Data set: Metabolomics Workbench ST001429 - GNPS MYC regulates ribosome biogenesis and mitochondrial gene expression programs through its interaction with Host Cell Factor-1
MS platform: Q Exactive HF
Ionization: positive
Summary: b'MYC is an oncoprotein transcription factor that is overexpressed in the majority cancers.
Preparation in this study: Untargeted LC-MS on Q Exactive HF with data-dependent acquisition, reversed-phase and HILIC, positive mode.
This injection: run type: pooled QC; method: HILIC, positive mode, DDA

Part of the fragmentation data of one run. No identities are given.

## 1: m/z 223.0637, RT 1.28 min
ABUNDANT, >33%: [223.0638]
LESS ABUNDANT, 8-33%: [149.0235]
LOW ABUNDANCE, <8%: [73.0470,207.0334,209.0126]

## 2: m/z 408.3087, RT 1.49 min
ABUNDANT, >33%: [81.0186,221.1753,250.1778]
LESS ABUNDANT, 8-33%: [94.0264,150.0889,164.1052,178.1209,192.1364,206.1515,248.1620,266.1734]
LOW ABUNDANCE, <8%: [89.0597,97.0651,108.0422,122.0578,136.0737,137.0813,220.1672,236.1629,250.2079,362.3031,406.2950]

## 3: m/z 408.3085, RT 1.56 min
ABUNDANT, >33%: [81.0186,221.1754,250.1780]
LESS ABUNDANT, 8-33%: [94.0264,136.0740,150.0894,164.1053,178.1205,192.1366,206.1521,236.1629,248.1623,266.1729]
LOW ABUNDANCE, <8%: [59.0494,91.8894,108.0424,122.0578,220.1676,362.3033,406.2964]

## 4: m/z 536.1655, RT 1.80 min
ABUNDANT, >33%: [262.2531,299.0618]
LESS ABUNDANT, 8-33%: [73.0469,149.0448,167.0554,281.0508,344.9758,415.0368,503.1088,518.4934]
LOW ABUNDANCE, <8%: [91.0575,221.0846,223.0643,225.0434,239.0951,250.2540,264.2683,280.2636,283.0318,359.0278]

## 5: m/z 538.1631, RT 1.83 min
ABUNDANT, >33%: [264.2687]
LESS ABUNDANT, 8-33%: [282.2793,299.0616,300.0622,301.0598,520.5087]
LOW ABUNDANCE, <8%: [73.0470,82.0652,91.0577,149.0448,167.0553,252.2697,256.2638,262.2530,263.2561,281.0510,283.0505,346.9748,417.0352,502.4975,505.1042,519.4951]

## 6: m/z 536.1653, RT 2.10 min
ABUNDANT, >33%: [299.0619]
LESS ABUNDANT, 8-33%: [73.0469,149.0449,167.0555,281.0513,344.9762,415.0373]
LOW ABUNDANCE, <8%: [91.0575,221.0846,223.0637,225.0429,239.0950,283.0302,359.0289,503.1077]

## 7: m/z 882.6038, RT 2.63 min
ABUNDANT, >33%: [184.0733]
LESS ABUNDANT, 8-33%: [86.0964,605.5504]
LOW ABUNDANCE, <8%: [69.0700,81.0698,95.0856,124.9998]

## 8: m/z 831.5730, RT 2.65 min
ABUNDANT, >33%: [184.0734]
LESS ABUNDANT, 8-33%: [86.0965,185.0769]
LOW ABUNDANCE, <8%: [60.0811,124.9999]

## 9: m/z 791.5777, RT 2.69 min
ABUNDANT, >33%: [184.0735]
LESS ABUNDANT, 8-33%: [86.0965,185.0770]
LOW ABUNDANCE, <8%: [60.0811,125.0000,650.5212]

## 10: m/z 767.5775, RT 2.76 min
ABUNDANT, >33%: [184.0734]
LESS ABUNDANT, 8-33%: [86.0965,185.0770]
LOW ABUNDANCE, <8%: [60.0811,125.0000]

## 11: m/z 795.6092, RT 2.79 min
ABUNDANT, >33%: [184.0735]
LESS ABUNDANT, 8-33%: [86.0965,185.0770,654.5543]
LOW ABUNDANCE, <8%: [57.0702,60.0811,81.0700,125.0000,186.0779]

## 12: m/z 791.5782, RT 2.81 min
ABUNDANT, >33%: [184.0734]
LESS ABUNDANT, 8-33%: [86.0965,185.0770]
LOW ABUNDANCE, <8%: [60.0811,124.9999]

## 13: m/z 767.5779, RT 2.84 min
ABUNDANT, >33%: [184.0734]
LESS ABUNDANT, 8-33%: [86.0965,185.0770]
LOW ABUNDANCE, <8%: [60.0811,125.0000]

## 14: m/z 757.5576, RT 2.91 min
ABUNDANT, >33%: [184.0734]
LESS ABUNDANT, 8-33%: [86.0965,185.0770]
LOW ABUNDANCE, <8%: [60.0811,124.9999]

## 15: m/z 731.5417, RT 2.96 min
ABUNDANT, >33%: [184.0734]
LESS ABUNDANT, 8-33%: [86.0965,185.0770]
LOW ABUNDANCE, <8%: [60.0811,124.9999,731.5430]

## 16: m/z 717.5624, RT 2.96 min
ABUNDANT, >33%: [184.0734]
LESS ABUNDANT, 8-33%: [86.0965,185.0769]
LOW ABUNDANCE, <8%: [60.0811,124.9999,717.5630]

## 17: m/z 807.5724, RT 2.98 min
ABUNDANT, >33%: [184.0734]
LESS ABUNDANT, 8-33%: [86.0965,185.0769]
LOW ABUNDANCE, <8%: [60.0811,124.9999,146.9817,807.5715]

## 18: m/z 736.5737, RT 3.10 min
ABUNDANT, >33%: [184.0735]
LESS ABUNDANT, 8-33%: [86.0965,185.0770,186.0780]
LOW ABUNDANCE, <8%: [60.0811,87.0998,124.9999,736.5746]

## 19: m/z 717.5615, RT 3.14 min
ABUNDANT, >33%: [184.0734]
LESS ABUNDANT, 8-33%: [86.0965,185.0770]
LOW ABUNDANCE, <8%: [60.0811,124.9999,717.5633]

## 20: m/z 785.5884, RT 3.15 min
ABUNDANT, >33%: [184.0734]
LESS ABUNDANT, 8-33%: [86.0965,185.0769]
LOW ABUNDANCE, <8%: [60.0811,124.9999]

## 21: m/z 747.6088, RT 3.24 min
ABUNDANT, >33%: [184.0734]
LESS ABUNDANT, 8-33%: [86.0965,185.0769]
LOW ABUNDANCE, <8%: [60.0811,124.9999,606.5543]

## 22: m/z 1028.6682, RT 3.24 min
ABUNDANT, >33%: [782.5667]
LESS ABUNDANT, 8-33%: [86.0965,146.9818,599.5016,723.4939]
LOW ABUNDANCE, <8%: [81.0699,86.9481,95.0856,783.5712]

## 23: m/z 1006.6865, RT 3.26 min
ABUNDANT, >33%: [184.0734,760.5850]
LESS ABUNDANT, 8-33%: [86.0965]
LOW ABUNDANCE, <8%: [124.9999]

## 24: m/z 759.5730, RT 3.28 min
ABUNDANT, >33%: [184.0735]
LESS ABUNDANT, 8-33%: [86.0965,185.0770]
LOW ABUNDANCE, <8%: [60.0811,124.9999]

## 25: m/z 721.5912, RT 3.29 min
ABUNDANT, >33%: [184.0734]
LESS ABUNDANT, 8-33%: [86.0965,185.0769]
LOW ABUNDANCE, <8%: [60.0811,124.9999,186.0779]

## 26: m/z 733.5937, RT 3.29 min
ABUNDANT, >33%: [184.0734]
LESS ABUNDANT, 8-33%: [86.0965,185.0769]
LOW ABUNDANCE, <8%: [60.0811,124.9999]

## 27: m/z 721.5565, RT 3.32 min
ABUNDANT, >33%: [184.0734]
LESS ABUNDANT, 8-33%: [86.0965,185.0769]
LOW ABUNDANCE, <8%: [60.0811,124.9999,186.0778]

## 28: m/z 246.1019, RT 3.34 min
ABUNDANT, >33%: [228.0912,229.0976]
LESS ABUNDANT, 8-33%: [246.1019]
LOW ABUNDANCE, <8%: [98.0460,167.0745,168.0590,210.0811,211.0870]

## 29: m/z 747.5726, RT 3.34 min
ABUNDANT, >33%: [184.0734]
LESS ABUNDANT, 8-33%: [86.0965,185.0770]
LOW ABUNDANCE, <8%: [60.0811,124.9999,606.5541]

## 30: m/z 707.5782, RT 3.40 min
ABUNDANT, >33%: [184.0734]
LESS ABUNDANT, 8-33%: [86.0965,185.0769]
LOW ABUNDANCE, <8%: [60.0811,124.9999]

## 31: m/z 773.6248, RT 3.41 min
ABUNDANT, >33%: [184.0734]
LESS ABUNDANT, 8-33%: [86.0965,185.0769]
LOW ABUNDANCE, <8%: [60.0811,124.9999,632.5703]

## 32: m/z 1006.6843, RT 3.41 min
ABUNDANT, >33%: [184.0734,760.5851]
LESS ABUNDANT, 8-33%: [86.0964]
LOW ABUNDANCE, <8%: [125.0001]

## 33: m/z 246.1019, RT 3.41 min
ABUNDANT, >33%: [228.0912,229.0976]
LESS ABUNDANT, 8-33%: [246.1019]
LOW ABUNDANCE, <8%: [168.0588,210.0805]

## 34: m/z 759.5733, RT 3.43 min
ABUNDANT, >33%: [184.0734]
LESS ABUNDANT, 8-33%: [86.0965,185.0769]
LOW ABUNDANCE, <8%: [60.0811,124.9998]

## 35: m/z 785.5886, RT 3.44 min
ABUNDANT, >33%: [184.0734]
LESS ABUNDANT, 8-33%: [86.0965,185.0770]
LOW ABUNDANCE, <8%: [60.0811,124.9999]

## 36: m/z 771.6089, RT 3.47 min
ABUNDANT, >33%: [184.0733]
LESS ABUNDANT, 8-33%: [86.0965,185.0769]
LOW ABUNDANCE, <8%: [60.0810,124.9999]

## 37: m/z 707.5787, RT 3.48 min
ABUNDANT, >33%: [184.0734]
LESS ABUNDANT, 8-33%: [86.0965,185.0769]
LOW ABUNDANCE, <8%: [60.0811,124.9999]

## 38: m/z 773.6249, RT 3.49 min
ABUNDANT, >33%: [184.0735]
LESS ABUNDANT, 8-33%: [86.0965,185.0770]
LOW ABUNDANCE, <8%: [60.0811,124.9999]

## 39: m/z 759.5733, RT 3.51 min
ABUNDANT, >33%: [184.0735]
LESS ABUNDANT, 8-33%: [86.0965,185.0770]
LOW ABUNDANCE, <8%: [60.0811,125.0000]

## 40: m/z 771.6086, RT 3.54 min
ABUNDANT, >33%: [184.0734]
LESS ABUNDANT, 8-33%: [86.0965,185.0770]
LOW ABUNDANCE, <8%: [60.0811,125.0000,630.5529,771.6038]

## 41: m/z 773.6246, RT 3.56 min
ABUNDANT, >33%: [184.0734]
LESS ABUNDANT, 8-33%: [86.0965,185.0769]
LOW ABUNDANCE, <8%: [60.0811,124.9999]

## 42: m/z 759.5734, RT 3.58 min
ABUNDANT, >33%: [184.0734]
LESS ABUNDANT, 8-33%: [86.0965,185.0770]
LOW ABUNDANCE, <8%: [60.0811,124.9999]

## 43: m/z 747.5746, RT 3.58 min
ABUNDANT, >33%: [184.0733]
LESS ABUNDANT, 8-33%: [86.0964,185.0768]
LOW ABUNDANCE, <8%: [60.0811,124.9999]

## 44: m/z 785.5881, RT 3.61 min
ABUNDANT, >33%: [184.0733]
LESS ABUNDANT, 8-33%: [86.0964,185.0769]
LOW ABUNDANCE, <8%: [60.0810,124.9998,146.9819]

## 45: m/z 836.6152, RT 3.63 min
ABUNDANT, >33%: [184.0734]
LESS ABUNDANT, 8-33%: [86.0965,146.9818,653.5463]
LOW ABUNDANCE, <8%: [60.0811,67.0544,81.0701,95.0855,124.9999,651.5355,777.5394,836.6149]

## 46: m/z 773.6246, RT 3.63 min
ABUNDANT, >33%: [184.0733]
LESS ABUNDANT, 8-33%: [86.0964,185.0768]
LOW ABUNDANCE, <8%: [60.0811,124.9998]

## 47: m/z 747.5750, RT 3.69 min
ABUNDANT, >33%: [184.0733]
LESS ABUNDANT, 8-33%: [86.0964,185.0768]
LOW ABUNDANCE, <8%: [60.0810,124.9999]

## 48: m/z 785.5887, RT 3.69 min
ABUNDANT, >33%: [184.0734]
LESS ABUNDANT, 8-33%: [86.0965,185.0769]
LOW ABUNDANCE, <8%: [60.0810,87.1000,124.9998,146.9817,785.5851]

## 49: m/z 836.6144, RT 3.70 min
ABUNDANT, >33%: [184.0734]
LESS ABUNDANT, 8-33%: [86.0965,146.9818,651.5344,653.5472,777.5432,836.6137]
LOW ABUNDANCE, <8%: [60.0811,67.0545,69.0700,71.0729,81.0700,83.0854,95.0856,97.1012,125.0000,185.0762]

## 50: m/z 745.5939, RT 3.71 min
ABUNDANT, >33%: [184.0733]
LESS ABUNDANT, 8-33%: [86.0964,185.0769]
LOW ABUNDANCE, <8%: [60.0810,124.9998,604.5400]

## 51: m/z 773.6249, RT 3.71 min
ABUNDANT, >33%: [184.0734]
LESS ABUNDANT, 8-33%: [86.0965,185.0770]
LOW ABUNDANCE, <8%: [60.0811,124.9999]

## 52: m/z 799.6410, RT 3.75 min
ABUNDANT, >33%: [184.0734]
LESS ABUNDANT, 8-33%: [86.0965,185.0769]
LOW ABUNDANCE, <8%: [60.0810,124.9999]

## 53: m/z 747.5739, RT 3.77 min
ABUNDANT, >33%: [184.0734]
LESS ABUNDANT, 8-33%: [86.0965,185.0769]
LOW ABUNDANCE, <8%: [60.0811,124.9999]

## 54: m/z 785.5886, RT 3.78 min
ABUNDANT, >33%: [184.0734]
LESS ABUNDANT, 8-33%: [86.0965,146.9818,185.0770]
LOW ABUNDANCE, <8%: [60.0810,124.9998,602.5211,726.5109,785.5883]

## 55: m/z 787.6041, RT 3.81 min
ABUNDANT, >33%: [184.0734]
LESS ABUNDANT, 8-33%: [86.0965,185.0769]
LOW ABUNDANCE, <8%: [60.0811,124.9999]

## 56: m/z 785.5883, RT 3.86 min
ABUNDANT, >33%: [184.0734]
LESS ABUNDANT, 8-33%: [86.0965,146.9819,185.0768]
LOW ABUNDANCE, <8%: [60.0810,87.1000,124.9999,602.5196,726.5113,785.5862]

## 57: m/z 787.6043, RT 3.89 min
ABUNDANT, >33%: [184.0734]
LESS ABUNDANT, 8-33%: [86.0965,185.0770]
LOW ABUNDANCE, <8%: [60.0811,124.9999]

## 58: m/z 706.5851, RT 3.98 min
ABUNDANT, >33%: [184.0734]
LESS ABUNDANT, 8-33%: [86.0964,185.0769,186.0779]
LOW ABUNDANCE, <8%: [60.0811,124.9999]

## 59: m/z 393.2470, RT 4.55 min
ABUNDANT, >33%: [220.1178]
LESS ABUNDANT, 8-33%: [90.0550,202.1060]
LOW ABUNDANCE, <8%: [96.0339,185.1405,192.1139]

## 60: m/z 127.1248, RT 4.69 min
ABUNDANT, >33%: [127.1247]
LESS ABUNDANT, 8-33%: [108.0857]
LOW ABUNDANCE, <8%: [90.9793,99.1078,100.1135,107.0791,109.0917]

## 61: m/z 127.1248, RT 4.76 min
ABUNDANT, >33%: [127.1247]
LESS ABUNDANT, 8-33%: [108.0857,109.0916]
LOW ABUNDANCE, <8%: [100.1134,107.0795]

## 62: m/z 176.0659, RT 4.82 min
ABUNDANT, >33%: [128.1311,130.1382,176.0660]
LESS ABUNDANT, 8-33%: [116.0706,127.1244,129.1332]
LOW ABUNDANCE, <8%: [82.0126,91.9829,103.8905,169.2131]

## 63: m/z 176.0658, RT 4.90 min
ABUNDANT, >33%: [176.0661]
LESS ABUNDANT, 8-33%: [128.1311,130.1380]
LOW ABUNDANCE, <8%: [73.9811,106.1162,116.0542,116.0706,127.1252,129.1340]
